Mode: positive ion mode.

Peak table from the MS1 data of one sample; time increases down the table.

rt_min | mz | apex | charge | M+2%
14.25 | 767.882 | 1.6e1 | - | -
14.26 | 649.411 | 4.5e1 | - | -
14.26 | 505.359 | 3.7e1 | - | -
14.26 | 269.183 | 3.2e1 | - | -
14.26 | 1247.664 | 2.2e1 | 1 | -
14.26 | 737.453 | 1.9e1 | - | -
14.26 | 1097.162 | 1.8e1 | - | -
14.26 | 382.697 | 1.8e1 | - | -
14.26 | 718.409 | 1.8e1 | - | -
14.26 | 142.993 | 1.4e1 | - | -
14.27 | 769.387 | 4.7e1 | - | -
14.27 | 869.327 | 2.5e1 | - | -
14.27 | 624.329 | 3.6e1 | - | -
14.28 | 626.331 | 5.3e1 | 2 | -
14.28 | 115.965 | 2.1e1 | - | -
14.28 | 575.418 | 1.9e1 | - | -
14.28 | 570.460 | 1.8e1 | - | -
14.28 | 265.251 | 1.6e1 | - | -
14.28 | 415.251 | 1.5e1 | - | -
14.29 | 598.413 | 3.9e1 | - | -
14.29 | 650.422 | 2.7e1 | - | -
14.29 | 560.346 | 2.7e1 | - | -
14.29 | 1008.537 | 1.5e1 | - | -
14.29 | 181.126 | 1.5e1 | - | -
14.30 | 561.338 | 5.9e1 | 2 | -
14.30 | 1249.667 | 3.8e1 | 1 | 88
14.30 | 434.263 | 2.4e1 | - | -
14.30 | 254.092 | 2.4e1 | - | -
14.30 | 560.334 | 2.2e1 | - | -
14.30 | 526.451 | 1.7e1 | - | -
14.31 | 383.266 | 5.7e1 | - | -
14.31 | 625.837 | 5.5e1 | - | -
14.31 | 597.406 | 4.8e1 | - | -
14.31 | 541.190 | 4.7e1 | - | -
14.31 | 584.433 | 4.5e1 | - | -
14.31 | 1194.754 | 3.8e1 | - | -
14.31 | 167.112 | 3.4e1 | - | -
14.31 | 562.835 | 2.3e1 | - | -
14.31 | 534.416 | 2.2e1 | - | -
14.31 | 354.283 | 1.9e1 | - | -
